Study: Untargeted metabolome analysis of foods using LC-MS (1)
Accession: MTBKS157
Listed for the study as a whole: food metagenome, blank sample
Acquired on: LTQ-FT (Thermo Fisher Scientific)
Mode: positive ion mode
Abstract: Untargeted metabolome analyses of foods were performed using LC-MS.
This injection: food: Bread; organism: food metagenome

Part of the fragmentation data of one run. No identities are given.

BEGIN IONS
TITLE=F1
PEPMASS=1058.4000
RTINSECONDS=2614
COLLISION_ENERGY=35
770.7955 100
1024.9237 82
1040.5424 59
1013.2690 48
1020.4436 44
1022.0688 35
858.6410 34
611.5776 29
1031.7859 28
833.5051 28
996.1396 27
680.4766 21
842.8972 19
960.1337 17
END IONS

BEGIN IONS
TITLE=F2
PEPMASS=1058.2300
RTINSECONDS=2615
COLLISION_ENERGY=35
710.7581 100
982.7400 82
1018.8700 76
763.6461 64
995.3096 63
1043.7443 63
1022.7058 52
961.2383 50
1030.0295 44
382.4370 43
END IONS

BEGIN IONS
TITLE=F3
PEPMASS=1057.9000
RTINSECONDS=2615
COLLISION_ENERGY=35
1009.8270 100
1010.6726 96
611.4453 93
890.2706 62
1019.4601 60
832.5583 53
826.6578 46
806.2083 45
489.5699 42
END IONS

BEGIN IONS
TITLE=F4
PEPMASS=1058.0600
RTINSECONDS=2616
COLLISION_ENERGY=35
998.2021 100
1027.8951 94
1024.2402 84
995.7440 80
983.1643 40
582.4361 38
861.8187 36
400.4673 36
952.8472 35
932.0562 33
914.7002 30
779.4330 28
565.4979 28
END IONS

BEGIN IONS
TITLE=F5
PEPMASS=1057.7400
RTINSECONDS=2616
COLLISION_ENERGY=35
1011.6372 100
886.7324 93
1040.3390 63
852.3994 44
1046.0970 41
941.4006 27
558.2460 22
END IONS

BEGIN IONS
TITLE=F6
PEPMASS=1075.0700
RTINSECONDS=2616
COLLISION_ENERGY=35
1059.9962 100
678.4424 25
883.3883 22
1057.0377 20
936.6836 15
649.2648 13
985.4468 13
1020.7338 8
1058.6152 8
END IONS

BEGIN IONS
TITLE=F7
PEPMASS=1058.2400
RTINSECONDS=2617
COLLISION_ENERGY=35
955.1572 100
937.5980 74
1002.6818 61
704.7490 49
948.5791 46
1039.2089 46
END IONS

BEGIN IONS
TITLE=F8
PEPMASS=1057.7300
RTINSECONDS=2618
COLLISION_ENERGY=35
1040.1907 100
1039.4065 33
1042.6914 31
919.5231 31
598.6287 28
871.0619 23
1022.5288 19
END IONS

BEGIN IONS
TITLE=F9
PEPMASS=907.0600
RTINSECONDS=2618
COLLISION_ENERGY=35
889.7045 100
778.7103 67
666.1855 56
727.3029 47
764.8029 39
614.3425 38
503.6147 36
336.1587 35
878.1931 35
694.4681 34
354.2863 24
554.4412 23
END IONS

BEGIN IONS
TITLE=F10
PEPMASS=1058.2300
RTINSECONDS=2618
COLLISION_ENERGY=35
1021.3206 100
998.6631 64
1023.5312 53
1017.8433 39
1025.3185 32
993.1333 30
907.6326 29
828.1470 24
821.0262 23
880.7847 23
574.3207 22
917.3336 21
748.4169 16
863.0613 16
1039.5386 15
END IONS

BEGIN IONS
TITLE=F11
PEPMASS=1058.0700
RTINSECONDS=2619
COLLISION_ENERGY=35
912.7562 100
981.5481 80
997.6899 78
944.9336 74
960.2753 50
1009.3445 44
573.3967 39
854.4990 38
795.5750 35
END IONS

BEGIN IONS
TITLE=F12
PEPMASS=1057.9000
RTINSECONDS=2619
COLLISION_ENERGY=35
945.1102 100
584.6338 85
1027.7565 57
1023.5396 55
940.4945 52
966.5647 51
END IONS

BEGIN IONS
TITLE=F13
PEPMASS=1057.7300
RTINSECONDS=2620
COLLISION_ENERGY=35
1005.6289 100
1022.5830 32
1040.4059 30
960.7194 20
921.3268 18
1039.5725 17
557.5706 16
802.2787 15
END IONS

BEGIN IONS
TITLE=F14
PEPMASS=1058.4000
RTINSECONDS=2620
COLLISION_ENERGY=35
954.2585 100
1041.4629 44
991.9526 42
834.7021 38
536.6965 30
759.6136 27
END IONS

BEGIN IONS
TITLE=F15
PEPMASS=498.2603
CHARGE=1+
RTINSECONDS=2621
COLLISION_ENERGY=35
234.0705 100
322.3322 89
481.3540 30
480.3389 26
304.3391 17
177.0954 12
305.3110 11
348.2247 9
248.1892 9
347.1625 5
END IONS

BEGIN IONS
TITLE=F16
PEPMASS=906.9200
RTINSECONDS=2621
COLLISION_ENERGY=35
824.5655 100
853.0705 89
813.6655 68
653.5140 66
759.4401 59
842.7288 53
896.0322 51
801.2372 42
END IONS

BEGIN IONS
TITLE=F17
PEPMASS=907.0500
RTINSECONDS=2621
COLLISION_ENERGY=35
834.1227 100
856.5962 94
863.1182 90
800.8174 89
777.0945 86
831.3976 85
716.5412 60
775.5331 52
597.4354 52
893.3423 49
END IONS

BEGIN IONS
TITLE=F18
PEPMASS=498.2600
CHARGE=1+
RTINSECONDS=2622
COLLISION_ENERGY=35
234.1094 100
322.3519 77
481.4258 35
480.3695 20
177.0733 15
304.2731 13
305.1924 12
348.3029 12
248.1048 6
251.1503 4
347.2386 4
END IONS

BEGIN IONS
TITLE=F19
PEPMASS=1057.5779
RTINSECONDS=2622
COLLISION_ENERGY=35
977.0259 100
796.7595 86
826.2290 85
END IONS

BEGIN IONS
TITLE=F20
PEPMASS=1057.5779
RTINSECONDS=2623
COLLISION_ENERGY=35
1029.1689 100
620.6648 77
937.0287 67
902.5868 60
909.6884 59
1024.8484 53
889.5267 49
974.7070 47
1041.9385 45
538.8931 41
958.8191 40
644.4578 39
END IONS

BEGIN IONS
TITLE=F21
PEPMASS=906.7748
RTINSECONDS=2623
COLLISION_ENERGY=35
875.7747 100
889.5019 63
843.2235 54
885.3486 47
653.3691 46
820.8929 44
867.1113 40
882.4789 38
498.9969 33
840.2046 27
888.0178 25
516.9923 25
869.8857 24
873.0303 22
END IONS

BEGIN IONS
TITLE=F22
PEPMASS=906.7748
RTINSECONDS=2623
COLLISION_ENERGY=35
842.7469 100
875.7544 61
834.9269 54
879.6479 47
654.4448 41
892.7087 38
885.2220 37
888.4958 36
768.3072 30
809.7849 26
742.9089 25
653.5353 24
889.2661 24
345.0802 23
554.4412 23
END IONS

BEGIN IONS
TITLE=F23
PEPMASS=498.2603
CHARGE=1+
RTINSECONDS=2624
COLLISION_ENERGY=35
234.0739 100
322.2646 90
481.3996 38
480.3962 18
176.9929 16
348.3014 15
304.2229 14
305.3007 12
248.1826 10
251.2152 4
347.2709 3
154.9604 2
END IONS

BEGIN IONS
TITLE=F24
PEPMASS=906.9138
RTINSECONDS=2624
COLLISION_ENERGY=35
851.6378 100
871.0935 44
354.3759 31
881.2656 30
879.6759 26
END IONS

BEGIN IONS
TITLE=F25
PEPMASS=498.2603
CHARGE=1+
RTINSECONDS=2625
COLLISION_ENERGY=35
234.0857 100
322.2467 74
481.3738 37
235.2132 23
323.3311 22
482.4460 20
177.0511 16
480.3250 14
305.2261 12
304.2701 10
348.2661 9
248.1943 9
251.1363 4
306.1894 4
349.2863 4
347.3513 4
178.0806 3
249.2199 3
END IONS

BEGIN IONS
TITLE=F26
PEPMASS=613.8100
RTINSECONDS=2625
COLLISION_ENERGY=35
604.0964 100
580.1907 99
590.2752 97
550.1531 97
578.7326 97
596.6050 70
581.2897 65
585.1602 58
498.2060 55
546.9738 51
554.3600 50
587.2769 46
605.0637 45
601.8799 45
457.3249 45
582.5621 44
577.1107 43
383.7248 42
597.3629 40
583.9502 39
602.6481 39
591.5253 36
553.4476 32
267.2096 31
518.5624 30
586.6657 30
398.9915 28
520.3021 28
END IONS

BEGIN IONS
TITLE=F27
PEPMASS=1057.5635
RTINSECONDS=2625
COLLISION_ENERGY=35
1040.2332 100
963.7131 30
1007.5863 25
1016.2157 23
979.7510 22
901.3730 20
550.5122 16
704.3207 15
1001.9836 9
981.2830 8
936.0559 6
END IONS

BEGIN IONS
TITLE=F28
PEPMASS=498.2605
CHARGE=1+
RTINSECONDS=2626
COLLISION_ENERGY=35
234.1162 100
322.2311 79
481.3482 39
323.3657 37
235.2101 30
482.4224 24
480.3589 22
305.2355 17
304.2775 14
176.9914 12
348.2852 11
248.1927 9
306.2689 6
347.2080 4
249.1983 3
251.2654 3
144.9508 2
178.1115 2
END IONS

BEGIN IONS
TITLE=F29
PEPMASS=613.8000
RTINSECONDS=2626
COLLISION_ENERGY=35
605.6111 100
586.1954 84
596.1443 72
568.2856 69
567.4931 56
560.9749 45
574.1951 44
487.4629 38
580.7500 38
498.4742 29
591.3317 29
541.5059 27
354.2950 27
389.1791 26
502.8085 25
531.8363 25
399.3038 23
450.7939 21
524.2053 20
426.1224 19
601.8120 16
547.7879 15
438.3478 15
588.3672 14
539.8577 13
473.9636 13
365.0668 12
439.9111 12
END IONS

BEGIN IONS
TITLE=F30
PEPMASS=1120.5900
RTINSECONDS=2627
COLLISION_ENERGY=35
986.7393 100
1006.1106 66
731.5239 64
979.0281 64
1107.3442 51
331.2053 47
1062.9204 41
1007.9918 40
1098.1260 38
738.7977 38
1086.9011 36
945.9591 35
852.6312 29
1063.9221 27
1023.9801 24
941.8723 24
776.8387 21
997.5814 20
707.8108 19
909.3911 19
468.1260 17
1103.5070 15
954.5736 14
788.6925 13
1049.9805 13
839.3370 13
1077.3534 13
841.7617 11
END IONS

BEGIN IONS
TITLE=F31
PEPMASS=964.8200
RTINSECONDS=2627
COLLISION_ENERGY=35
912.2107 100
916.2204 60
745.8195 57
750.1074 51
898.4598 50
863.3917 49
713.9848 48
921.1866 45
764.1506 43
864.1842 42
902.3592 42
878.3789 42
932.3587 38
753.5424 33
808.4581 31
919.4816 31
904.3487 30
849.2813 28
682.4644 28
946.5661 27
803.2514 27
903.0533 27
928.3959 20
859.2408 19
500.2407 17
831.2777 15
483.8555 15
957.7920 13
END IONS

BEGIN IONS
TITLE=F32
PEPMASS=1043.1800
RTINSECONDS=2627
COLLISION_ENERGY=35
956.4476 100
513.5808 72
669.5892 39
1024.6792 39
695.2894 33
856.1272 30
672.6617 30
741.4806 30
876.4070 27
928.8682 24
908.8069 22
715.4335 21
976.5581 21
1012.3594 19
817.5350 18
676.3229 17
827.4463 16
662.2667 13
959.4392 12
776.0402 11
587.6068 10
456.2075 10
END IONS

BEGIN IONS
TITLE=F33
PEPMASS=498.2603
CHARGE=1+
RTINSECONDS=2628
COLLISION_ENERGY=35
234.1068 100
322.2623 78
481.3593 38
235.2299 18
480.3939 18
323.3463 17
177.0053 16
305.2162 13
304.3772 12
482.4702 12
348.2238 9
248.1425 7
306.2798 4
251.2143 4
347.2604 3
172.0675 3
349.3526 3
249.2653 2
END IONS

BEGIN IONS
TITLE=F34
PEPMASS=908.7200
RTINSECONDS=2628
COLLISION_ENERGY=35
890.4317 100
855.6801 84
862.8273 57
857.7880 56
810.5767 53
887.1677 41
879.8354 38
822.2883 35
741.8627 34
891.7355 33
551.2137 28
844.0972 28
825.5870 27
867.2504 26
598.5630 24
652.4304 23
746.5871 22
599.4852 21
865.7368 20
779.3956 20
625.3052 19
419.0884 19
579.3152 18
882.0439 16
872.6447 16
628.5613 16
885.1513 15
875.5580 15
END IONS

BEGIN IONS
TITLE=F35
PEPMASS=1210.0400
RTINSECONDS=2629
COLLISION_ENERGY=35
1084.0657 100
1137.4626 71
1051.5228 66
1141.7427 60
1142.7119 58
1160.0430 47
1183.0593 44
1194.8257 43
1092.1033 42
872.8335 29
819.8112 27
815.0052 24
1038.4652 23
943.3573 20
844.1884 18
911.3568 17
1033.5581 15
436.3136 15
861.1105 14
933.7362 14
1029.3486 10
904.7080 10
1049.5946 8
670.2283 8
1192.5270 8
951.0625 8
840.6278 8
754.6427 6
END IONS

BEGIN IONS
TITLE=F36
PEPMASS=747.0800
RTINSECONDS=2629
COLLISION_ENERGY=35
729.5504 100
722.3144 96
737.9106 65
706.6474 51
661.5560 50
507.0017 47
656.9486 40
721.0809 40
732.1562 35
632.4442 28
623.4514 28
724.5424 26
699.4404 26
555.3973 25
567.6205 24
733.7404 22
639.2228 21
730.6447 20
360.3912 20
544.1329 18
732.9764 17
631.7644 16
697.9570 15
580.4402 14
702.4593 12
224.2050 11
403.4263 10
466.9202 10
END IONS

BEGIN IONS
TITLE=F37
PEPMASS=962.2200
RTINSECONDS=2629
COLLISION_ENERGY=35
928.7863 100
913.1603 53
670.6425 31
944.6536 28
879.5358 22
504.3990 21
939.4026 20
851.8453 19
683.8050 19
799.5458 17
716.5126 17
553.2899 15
943.8051 14
945.4229 14
584.0992 12
562.9276 11
829.7859 10
890.7217 8
349.2061 8
934.7510 7
537.4159 6
681.6038 5
686.7282 5
722.4617 5
376.0997 4
848.7243 4
476.4545 4
917.1295 4
END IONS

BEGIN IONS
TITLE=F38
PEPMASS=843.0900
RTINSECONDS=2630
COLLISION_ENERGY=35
822.1999 100
819.8264 84
772.8305 78
796.3376 73
831.3662 68
824.1508 58
825.3224 51
746.5933 42
765.5716 39
769.4091 39
827.3614 37
511.2328 33
828.9215 33
644.3478 33
478.3098 32
755.5467 29
537.5530 26
408.9901 24
471.2640 24
668.5001 23
777.8743 22
760.4075 21
770.2056 21
570.5425 21
699.0849 21
710.6406 18
372.9384 17
527.1826 17
END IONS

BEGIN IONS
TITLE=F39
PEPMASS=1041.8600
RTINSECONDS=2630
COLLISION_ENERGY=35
1009.3478 100
484.3615 54
682.3490 41
910.5228 34
592.8376 33
989.8729 30
429.2770 26
1024.6207 25
783.6043 24
572.5289 16
END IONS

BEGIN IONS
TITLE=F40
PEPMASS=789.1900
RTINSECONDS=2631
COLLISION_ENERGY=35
739.4878 100
779.6946 74
703.5301 72
772.7986 65
666.8603 62
780.5953 56
744.7169 55
629.1320 55
593.8152 54
654.1519 53
759.7156 53
440.3438 51
628.3645 49
564.3033 49
765.9393 36
354.0659 34
515.4041 34
770.5873 33
602.0722 32
622.2707 19
451.9382 18
624.2182 17
761.2980 17
582.3961 17
339.1339 15
638.4066 13
END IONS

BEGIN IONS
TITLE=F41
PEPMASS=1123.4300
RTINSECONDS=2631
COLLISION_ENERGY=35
1105.6487 100
1104.8232 100
1073.8765 93
940.9946 88
897.7916 81
1098.0586 79
1092.3633 59
663.2473 58
491.3584 56
641.4885 54
1060.0361 51
732.6895 49
1010.7559 48
616.6527 40
807.6599 40
960.4235 39
890.9806 34
560.0465 33
1104.0204 28
878.8911 27
695.8091 26
903.3870 24
557.5526 23
556.1624 19
1018.7357 18
END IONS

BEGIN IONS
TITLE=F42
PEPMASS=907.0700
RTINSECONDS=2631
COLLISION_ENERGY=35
894.6868 100
872.5519 89
889.4379 75
803.9373 63
870.3655 58
888.4583 52
843.0423 51
834.8681 45
828.4937 36
883.2002 35
884.8735 32
591.3130 32
711.2985 31
895.5252 30
885.7478 29
788.9150 28
716.8696 27
815.1376 26
854.0464 26
871.5041 25
772.6438 21
720.2772 20
622.5247 19
506.1921 18
428.4849 18
738.0742 18
518.9946 18
780.9487 18
END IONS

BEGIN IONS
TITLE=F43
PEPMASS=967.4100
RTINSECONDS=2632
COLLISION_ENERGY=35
938.9892 100
953.9597 98
929.7336 85
941.3801 71
642.3907 45
820.4526 44
763.4203 43
749.5580 42
785.1061 36
943.0285 32
927.6832 27
801.6913 26
603.5932 22
931.6723 20
939.9922 19
933.8046 19
857.3950 14
483.3206 13
657.7787 11
448.0242 6
365.1638 6
END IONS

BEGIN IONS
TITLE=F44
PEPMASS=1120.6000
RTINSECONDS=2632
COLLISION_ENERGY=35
954.4650 100
1066.8882 56
1106.8112 55
1105.9597 52
1089.5403 40
1103.9866 36
740.7781 35
895.5697 32
919.8364 30
1099.4443 28
1019.3988 21
590.8999 20
901.6256 20
1037.6552 18
1023.1290 17
1065.6176 17
670.3121 15
1059.6967 12
928.4940 12
782.2994 10
938.4624 8
650.9521 8
992.7656 7
887.4260 7
879.1754 7
804.2891 7
460.6816 5
1093.8228 5
END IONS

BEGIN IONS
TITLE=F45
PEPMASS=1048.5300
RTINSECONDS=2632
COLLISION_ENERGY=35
815.8547 100
1031.8558 88
1002.9226 67
663.5622 60
565.6284 56
935.4760 41
1039.1912 40
1033.3691 35
1012.9205 31
695.3771 27
406.2564 24
843.0927 23
775.5055 21
580.1430 15
486.5088 15
823.6537 15
354.2216 15
1026.1401 12
912.5530 12
933.4972 11
906.6652 10
342.0068 8
653.5020 8
1019.8027 8
1019.1243 7
1020.7202 6
357.0044 5
407.0325 4
END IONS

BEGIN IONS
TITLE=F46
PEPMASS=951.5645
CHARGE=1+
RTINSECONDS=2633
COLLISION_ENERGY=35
934.5897 100
905.6744 64
933.6757 52
911.5449 51
926.6564 45
915.2720 37
916.4467 29
707.4061 27
834.1147 25
598.2434 25
923.9308 24
907.7141 24
935.8450 22
883.7300 22
871.4323 21
872.5582 20
897.4579 20
837.3685 19
842.9203 16
851.6049 16
853.3508 16
726.2920 16
939.0098 15
758.8245 14
942.2038 13
903.3866 13
295.3139 12
899.0692 12
END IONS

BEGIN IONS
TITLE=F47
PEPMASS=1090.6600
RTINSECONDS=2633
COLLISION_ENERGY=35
1073.7036 100
1046.7383 88
867.0793 77
967.1616 75
986.4650 58
1074.3789 56
1077.3901 55
894.7911 52
464.0287 47
1038.8369 47
1064.6782 46
1036.2341 45
1042.7338 36
1063.5085 34
1015.6230 34
962.7798 33
1047.5824 32
960.0679 30
508.6040 24
1062.5686 24
679.1328 24
495.3356 20
540.4272 17
END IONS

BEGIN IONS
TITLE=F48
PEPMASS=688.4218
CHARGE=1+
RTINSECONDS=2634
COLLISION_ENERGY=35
539.2216 100
652.3377 41
395.2487 41
557.4138 36
426.1027 36
500.2086 32
482.2617 30
670.5452 30
476.3239 28
521.3251 17
369.2120 15
282.2320 15
463.9736 13
669.8438 12
413.2512 11
472.4334 9
635.4268 9
458.4647 8
350.6982 7
644.5252 7
529.3785 7
440.2880 6
656.6972 6
662.4704 5
642.5173 5
676.5882 5
288.1121 5
455.0729 4
END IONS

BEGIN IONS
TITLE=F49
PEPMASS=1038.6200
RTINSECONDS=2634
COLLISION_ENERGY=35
1021.8167 100
1013.6262 73
791.5614 60
1020.2388 50
1010.1093 50
652.4886 49
1021.1775 49
638.2680 39
1008.1541 29
776.4659 26
691.5743 12
741.4303 11
END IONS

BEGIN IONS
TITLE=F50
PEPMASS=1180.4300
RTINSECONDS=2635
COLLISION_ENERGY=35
1162.0212 100
1125.6094 38
885.6206 30
973.3037 30
919.7112 30
1143.7190 28
935.7032 27
1035.8851 25
1152.8589 24
1163.1454 23
1145.9934 21
579.4224 20
1119.3767 17
1040.3315 16
732.6492 16
389.0156 14
1152.0892 14
795.2073 12
564.8163 12
1138.7064 11
1068.9126 11
1144.4597 11
1046.8379 11
426.7248 10
958.8199 10
908.6841 10
840.3806 10
1115.6842 10
END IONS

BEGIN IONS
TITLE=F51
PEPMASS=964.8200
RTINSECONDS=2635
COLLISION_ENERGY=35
940.5461 100
791.4504 69
779.0668 49
661.9756 41
889.5425 40
946.6724 33
947.2941 27
880.6663 27
643.5413 25
861.3503 24
826.3431 22
885.3956 22
817.5519 18
937.8354 18
855.9554 17
727.2403 16
610.4088 14
754.7814 12
611.6241 11
936.7704 11
891.5635 10
888.8629 10
602.3793 9
818.5217 9
851.0361 8
798.9099 7
END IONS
